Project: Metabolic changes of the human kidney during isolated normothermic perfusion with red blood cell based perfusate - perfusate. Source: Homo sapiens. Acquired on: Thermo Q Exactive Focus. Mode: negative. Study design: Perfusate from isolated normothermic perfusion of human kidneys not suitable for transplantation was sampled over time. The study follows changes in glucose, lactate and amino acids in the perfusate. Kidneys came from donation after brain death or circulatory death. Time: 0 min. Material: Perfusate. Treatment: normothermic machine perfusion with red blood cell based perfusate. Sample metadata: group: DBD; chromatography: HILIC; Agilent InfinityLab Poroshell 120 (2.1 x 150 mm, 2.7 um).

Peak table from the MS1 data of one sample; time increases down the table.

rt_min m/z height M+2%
12.54 224.096 6.8e4 -
12.54 188.059 6.2e4 -
12.54 466.908 5.3e4 -
12.54 119.061 4.3e4 -
12.54 606.952 1.2e5 -
12.54 485.026 6.8e4 -
12.54 592.107 4.6e4 -
12.55 163.087 1.1e5 -
12.55 423.928 1.0e5 -
12.55 317.894 6.3e4 -
12.55 366.946 5.2e4 -
12.55 509.021 2.0e5 -
12.55 428.022 1.4e5 -
12.55 460.829 8.5e4 -
12.55 96.977 7.2e4 -
12.55 222.930 6.0e4 -
12.55 241.217 5.6e4 -
12.55 364.960 4.9e4 -
12.56 178.927 1.2e5 -
12.56 440.898 8.7e4 -
12.56 137.036 7.7e4 -
12.56 633.033 7.7e4 -
12.56 412.991 7.4e4 -
12.56 522.830 7.2e4 -
12.56 718.794 6.9e4 -
12.56 624.834 4.5e4 -
12.56 488.890 1.4e5 -
12.56 330.999 1.2e5 -
12.56 516.951 1.1e5 -
12.56 410.887 1.0e5 -
12.56 384.930 8.5e4 -
12.56 393.918 6.9e4 -
12.56 396.971 6.8e4 -
12.57 438.848 2.5e5 -
12.57 602.853 2.5e5 -
12.57 143.991 2.1e5 -
12.57 118.927 1.5e5 -
12.57 197.012 1.0e5 -
12.57 282.957 9.2e4 -
12.57 428.932 8.3e4 -
12.57 710.936 8.1e4 -
12.57 503.881 8.0e4 -
12.57 223.109 7.9e4 -
12.57 766.856 7.0e4 -
12.57 592.874 5.4e4 -
12.57 450.914 5.1e4 -
12.57 460.903 3.8e4 -
12.57 450.979 2.6e5 -
12.57 307.027 2.5e5 -
12.57 406.887 2.0e5 -
12.57 566.027 1.6e5 -
12.57 455.013 7.8e4 -
12.57 658.773 7.6e4 -
12.57 598.953 7.5e4 -
12.57 76.979 7.1e4 -
12.57 650.915 7.1e4 -
12.57 135.045 6.2e4 -
12.57 531.842 4.8e4 -
12.58 114.934 2.1e5 -
12.58 434.948 1.8e5 -
12.58 630.914 6.7e4 -
12.58 452.064 6.4e4 -
12.58 237.035 6.2e4 -
12.58 224.165 5.7e4 -
12.58 376.874 4.9e4 -
12.58 98.980 3.5e4 -
12.58 346.928 1.7e5 -
12.58 154.062 1.4e5 -
12.58 147.066 1.1e5 -
12.58 192.911 1.1e5 -
12.58 471.008 9.4e4 -
12.58 446.880 8.7e4 -
12.58 452.080 7.4e4 -
12.58 548.911 7.1e4 -
12.58 466.934 5.4e4 -
12.58 317.976 5.1e4 -
12.59 373.010 1.6e5 -
12.59 684.855 1.6e5 -
12.59 128.004 1.5e5 -
12.59 232.979 1.4e5 -
12.59 614.089 1.2e5 -
12.59 287.977 7.6e4 -
12.59 219.175 5.9e4 -
12.59 594.855 4.8e4 -
12.59 510.106 2.5e5 -
12.59 248.996 1.8e5 -
12.59 662.873 1.5e5 -
12.59 427.857 1.3e5 -
12.59 494.969 7.4e4 -
12.59 500.874 4.6e4 -
12.60 151.026 2.8e5 -
12.60 429.105 2.5e5 -
12.60 154.947 1.5e5 -
12.60 532.982 1.5e5 -
12.60 124.001 1.4e5 -
12.60 301.927 1.3e5 -
12.60 451.889 1.1e5 -
12.60 159.077 1.1e5 -
12.60 542.832 9.1e4 -
12.60 466.908 8.4e4 -
12.60 119.069 6.0e4 -
12.60 138.019 5.4e4 -
12.60 706.837 5.3e4 -
12.60 254.371 5.1e4 -
12.61 175.020 1.9e5 -
12.61 568.914 1.4e5 -
12.61 553.010 1.2e5 -
12.61 145.970 1.2e5 -
12.61 656.995 1.2e5 -
12.61 143.999 1.1e5 -
12.61 173.957 9.9e4 -
12.61 193.911 8.0e4 -
12.61 302.927 7.5e4 -
12.61 415.963 4.4e4 -
12.61 82.003 1.8e5 -
12.61 182.988 1.6e5 -
12.61 670.010 8.7e4 -
12.61 127.996 5.5e4 -
12.61 436.927 5.3e4 -
12.61 738.995 4.3e4 -
12.62 100.009 2.0e5 -
12.62 160.935 1.3e5 -
12.62 151.051 1.1e5 -
12.62 314.968 1.0e5 -
12.62 196.864 9.5e4 -
12.62 389.004 8.0e4 -
12.62 474.941 6.8e4 -
12.62 614.984 5.5e4 -
12.62 386.942 5.3e4 -
12.62 278.817 4.6e4 -
12.62 574.993 2.4e5 -
12.62 306.902 2.0e5 -
12.62 144.024 1.7e5 -
12.62 76.970 9.1e4 -
12.62 222.931 7.0e4 -
12.62 287.397 4.6e4 -
12.62 272.958 4.3e4 -
12.63 512.853 1.4e5 -
12.63 232.965 1.4e5 -
12.63 310.934 1.3e5 -
12.63 96.976 1.2e5 -
12.63 570.893 1.1e5 -
12.63 272.883 7.7e4 -
12.63 340.989 6.8e4 -
12.63 624.834 6.6e4 -
12.63 118.932 6.5e4 -
12.63 280.968 6.1e4 -
12.63 434.919 5.6e4 -
12.63 418.892 5.4e4 -
12.63 166.993 2.5e5 -
12.63 551.031 2.3e5 -
12.63 183.013 1.6e5 -
12.63 506.006 1.5e5 -
12.63 430.098 1.2e5 -
12.63 465.933 1.2e5 -
12.63 197.011 9.1e4 -
12.63 205.974 8.3e4 -
12.63 223.108 7.2e4 -
12.63 448.949 6.8e4 -
12.63 190.955 6.2e4 -
12.63 392.937 5.8e4 -
12.63 279.066 5.7e4 -
12.63 592.107 5.6e4 -
12.63 281.248 4.7e4 -
12.63 272.063 4.7e4 -
12.64 384.905 2.6e5 -
12.64 451.087 1.5e5 -
12.64 412.966 9.8e4 -
12.64 547.935 7.6e4 -
12.64 141.052 1.1e5 -
12.64 196.903 9.8e4 -
12.64 134.973 7.1e4 -
12.64 499.872 6.9e4 -
12.64 396.910 6.6e4 -
12.64 462.881 5.6e4 -
12.64 354.891 5.3e4 -
12.64 244.962 3.4e4 -
12.65 386.885 8.1e4 -
12.65 525.953 7.5e4 -
12.65 217.003 7.2e4 -
12.65 164.011 6.5e4 -
12.65 413.003 4.7e4 -
12.65 544.882 4.4e4 -
12.65 354.961 3.6e4 -
12.65 466.934 3.1e4 -
12.65 324.884 2.4e5 -
12.65 383.929 1.4e5 -
12.65 260.975 1.2e5 -
12.65 123.056 8.2e4 -
12.65 250.145 6.5e4 -
12.65 503.881 6.2e4 -
12.65 493.993 5.7e4 -
12.65 97.026 4.8e4 -
12.66 115.007 2.7e5 -
12.66 80.012 1.8e5 -
12.66 411.990 1.4e5 -
12.66 123.021 7.3e4 -
12.66 171.027 7.2e4 -
12.66 298.905 6.0e4 -
12.66 222.934 5.3e4 -
12.66 274.887 4.6e4 -
12.66 229.002 4.2e4 -
12.66 248.986 2.3e5 -
12.66 362.897 6.5e4 -
12.66 143.071 5.5e4 -
12.66 376.874 3.8e4 -
12.67 362.923 2.3e5 -
12.67 588.008 1.7e5 -
12.67 82.003 1.4e5 -
12.67 101.010 8.1e4 -
12.67 129.092 7.6e4 -
12.67 428.932 6.4e4 -
12.67 139.804 6.4e4 -
12.67 311.085 6.2e4 -
12.67 364.903 4.8e4 -
12.67 540.924 4.2e4 -
12.67 364.876 1.0e5 -
12.67 130.087 9.5e4 -
12.67 514.843 6.7e4 -
12.67 392.937 5.6e4 -
12.67 311.168 5.3e4 -
12.67 534.066 5.0e4 -
12.67 556.943 4.3e4 -
12.68 330.963 1.1e5 -
12.68 370.077 9.7e4 -
12.68 197.012 7.9e4 -
12.68 336.890 7.7e4 -
12.68 315.254 4.7e4 -
12.68 554.069 4.3e4 -
12.68 312.879 4.0e4 -
12.68 337.236 3.9e4 -
12.69 248.057 8.0e4 -
12.69 76.979 7.5e4 -
12.69 472.066 6.8e4 -
12.69 118.999 5.6e4 -
12.69 98.980 2.9e4 -
12.69 171.139 1.2e5 -
12.69 624.835 6.4e4 -
12.69 278.820 3.0e4 -
12.70 286.907 1.0e5 -
12.70 134.973 7.4e4 -
12.70 344.319 5.9e4 -
12.70 142.065 4.4e4 -
12.70 325.184 3.9e4 -
12.70 500.873 3.9e4 -
12.70 369.084 1.6e5 -
12.70 248.960 9.4e4 -
12.70 342.895 8.8e4 -
12.70 499.872 5.7e4 -
12.70 412.991 5.2e4 -
12.70 127.996 4.6e4 -
12.71 143.071 7.8e4 -
12.71 244.962 4.7e4 -
12.71 130.060 4.7e4 -
12.71 287.396 3.9e4 -
12.71 474.046 6.3e4 -
12.71 119.001 5.1e4 -
12.71 548.911 4.4e4 -
12.71 474.941 3.6e4 -
12.72 194.410 4.8e4 -
12.72 84.991 1.3e5 -
12.72 164.978 1.3e5 -
12.72 116.962 3.9e4 -
12.72 293.926 3.8e4 -
12.72 354.924 3.5e4 -
12.73 314.908 2.2e5 -
12.73 378.898 6.1e4 -
12.73 142.245 5.7e4 -
12.73 302.947 5.3e4 -
12.73 124.040 5.3e4 -
12.73 294.904 5.1e4 -
12.73 430.849 5.1e4 -
12.73 141.052 1.3e5 -
12.73 76.970 7.1e4 -
12.73 414.086 4.2e4 -
12.73 294.906 3.7e4 -
12.74 206.950 5.0e4 -
12.74 311.086 4.5e4 -
12.74 408.866 4.3e4 -
12.75 196.866 8.4e4 -
12.75 254.897 6.0e4 -
12.75 76.979 5.9e4 -
12.75 248.973 3.4e4 -
12.75 444.076 3.1e4 -
12.76 127.996 3.0e4 -
12.76 162.978 5.6e4 -
12.76 116.035 5.0e4 -
12.76 343.820 4.9e4 -
12.76 125.899 3.3e4 -
12.77 188.939 2.2e5 -
12.77 82.003 1.0e5 -
12.77 534.066 3.5e4 -
12.77 228.931 1.8e5 -
12.77 486.021 4.7e4 -
12.78 293.926 5.1e4 -
12.78 302.927 4.8e4 -
12.78 75.009 3.1e4 -
12.78 113.993 3.0e4 -
12.78 281.248 4.4e4 -
12.78 117.056 3.9e4 -
12.79 460.830 6.1e4 -
12.79 265.147 4.1e4 -
12.79 311.168 3.5e4 -
12.79 368.910 3.2e4 -
12.79 256.905 3.6e4 -
12.80 221.104 6.2e4 -
12.80 364.903 5.4e4 -
12.80 360.988 5.0e4 -
12.80 288.083 4.3e4 -
12.80 348.000 3.4e4 -
12.80 174.896 2.5e5 -
12.80 272.922 4.6e4 -
12.80 274.887 3.2e4 -
12.80 138.999 3.0e4 -
12.81 392.042 7.4e4 -
12.81 76.979 5.7e4 -
12.81 156.894 4.2e4 -
12.81 190.955 3.4e4 -
12.82 681.968 5.6e4 -
12.82 164.011 4.5e4 -
12.82 605.955 4.1e4 -
12.82 152.035 3.5e4 -
12.82 346.918 3.0e4 -
12.82 174.899 6.2e4 -
12.82 177.983 5.8e4 -
12.83 198.965 1.4e5 -
12.83 196.863 6.5e4 -
12.83 337.235 3.7e4 -
12.83 253.217 3.7e4 -
12.83 179.056 3.9e4 -
12.84 160.061 4.0e4 -
12.84 138.999 3.5e4 -
12.84 131.035 2.9e4 -
12.84 280.921 2.4e5 -
12.84 466.014 1.4e5 -
12.84 147.049 4.4e4 -
12.84 138.936 3.8e4 -
12.85 140.981 6.8e4 -
12.85 250.145 5.3e4 -
12.85 125.900 5.1e4 -
12.85 74.033 4.4e4 -
12.85 328.908 3.0e4 -
12.85 175.018 2.7e5 -
12.85 308.060 1.5e5 -
12.85 151.040 3.9e4 -
12.86 132.868 8.0e4 -
12.86 232.915 6.3e4 -
12.86 119.069 5.6e4 -
12.86 87.045 4.8e4 -
12.86 130.060 4.0e4 -
12.86 293.175 3.9e4 -
12.86 159.077 7.1e4 -
12.87 196.864 6.4e4 -
12.87 344.319 5.1e4 -
12.87 162.893 3.1e4 -
12.88 98.967 7.1e4 -
12.88 114.019 2.9e4 -
12.89 141.062 2.6e5 -
12.89 157.050 1.5e5 -
12.89 217.003 6.0e4 -
12.89 287.397 5.7e4 -
12.89 254.961 4.4e4 -
12.89 304.078 4.0e4 -
12.89 118.927 3.5e4 -
12.90 161.045 2.5e5 -
12.90 195.051 7.2e4 -
12.90 143.034 3.0e4 -
12.90 205.071 5.3e4 -
12.90 407.838 3.6e4 -
12.90 310.055 3.2e4 -
12.90 113.024 2.9e4 -
12.91 115.003 7.8e4 -
12.91 132.030 4.2e4 -
12.91 162.041 6.6e4 -
12.91 149.108 3.9e4 -
12.92 247.990 1.7e5 -
12.92 103.003 8.9e4 -
12.92 235.953 6.8e4 -
12.92 125.900 5.2e4 -
12.92 173.045 3.3e4 -
12.92 583.974 3.1e4 -
12.92 158.956 3.0e4 -
12.93 289.104 2.6e5 -
12.93 163.024 1.2e5 -
12.93 178.963 4.4e4 -
12.93 147.946 4.0e4 -
12.93 249.987 3.8e4 -
12.93 159.030 3.7e4 -
12.93 284.919 3.2e4 -
12.93 111.009 2.4e5 -
12.93 370.060 1.8e5 -
12.93 224.096 6.5e4 -
12.93 174.040 4.0e4 -
12.93 145.050 3.6e4 -
12.93 201.123 3.4e4 -
12.93 111.947 3.1e4 -
12.94 177.040 1.5e5 -
12.94 189.077 7.5e4 -
12.94 158.046 6.9e4 -
12.94 179.056 3.7e4 -
